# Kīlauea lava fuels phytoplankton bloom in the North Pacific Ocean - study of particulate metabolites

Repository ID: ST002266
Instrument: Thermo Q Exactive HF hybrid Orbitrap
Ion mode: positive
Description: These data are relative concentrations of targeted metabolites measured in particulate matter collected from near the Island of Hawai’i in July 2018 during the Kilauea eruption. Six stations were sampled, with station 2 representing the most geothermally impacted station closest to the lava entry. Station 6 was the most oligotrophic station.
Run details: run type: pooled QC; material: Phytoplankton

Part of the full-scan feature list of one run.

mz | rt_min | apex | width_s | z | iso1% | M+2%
145.073 | 6.83 | 4.7e4 | 6 | - | - | -
122.618 | 6.83 | 3.8e4 | 6 | - | - | -
139.103 | 6.83 | 3.8e4 | 6 | - | - | -
157.086 | 6.83 | 3.1e4 | 8 | - | - | -
110.522 | 6.84 | 5.8e5 | 3 | - | - | -
112.018 | 6.84 | 2.6e5 | 28 | - | - | -
213.925 | 6.84 | 6.0e4 | 15 | - | - | -
109.960 | 6.84 | 4.0e4 | 6 | - | - | -
224.988 | 6.84 | 3.3e4 | 10 | - | - | -
307.118 | 6.84 | 1.7e5 | 3 | - | - | -
187.126 | 6.84 | 3.6e4 | 25 | - | - | -
115.557 | 6.84 | 3.4e4 | 5 | - | - | -
348.933 | 6.84 | 3.1e4 | 4 | - | - | -
255.944 | 6.85 | 3.2e4 | 12 | - | - | -
138.055 | 6.85 | 3.1e4 | 19 | - | - | -
100.076 | 6.86 | 4.3e5 | 18 | - | - | -
95.050 | 6.86 | 4.0e5 | 16 | - | - | -
300.106 | 6.86 | 3.1e4 | 30 | - | - | -
119.086 | 6.87 | 3.1e4 | 9 | - | - | -
199.008 | 6.87 | 3.1e4 | 2 | - | - | -
174.999 | 6.88 | 3.2e4 | 4 | - | - | -
96.053 | 6.89 | 3.6e4 | 26 | - | - | -
114.017 | 6.90 | 3.2e4 | 22 | - | - | -
221.154 | 6.90 | 3.2e4 | 23 | - | - | -
470.296 | 6.91 | 2.3e5 | 3 | 1 | 25 | -
135.097 | 6.91 | 5.9e4 | 3 | - | - | -
302.185 | 6.91 | 4.5e4 | 3 | - | - | -
185.115 | 6.91 | 3.5e4 | 7 | - | - | -
143.070 | 6.91 | 3.2e4 | 9 | - | - | -
133.084 | 6.92 | 1.3e5 | 3 | - | - | -
301.179 | 6.92 | 6.0e4 | 3 | - | - | -
289.833 | 6.92 | 3.4e4 | 17 | - | - | -
134.097 | 6.92 | 3.4e4 | 13 | - | - | -
97.077 | 6.92 | 3.2e4 | 33 | - | - | -
259.147 | 6.93 | 3.6e4 | 22 | - | - | -
102.089 | 6.94 | 1.0e5 | 3 | - | - | -
214.256 | 6.94 | 4.5e4 | 3 | - | - | -
122.618 | 6.94 | 3.7e4 | 19 | - | - | -
139.104 | 6.94 | 3.5e4 | 5 | - | - | -
469.339 | 6.95 | 6.1e4 | 8 | - | - | -
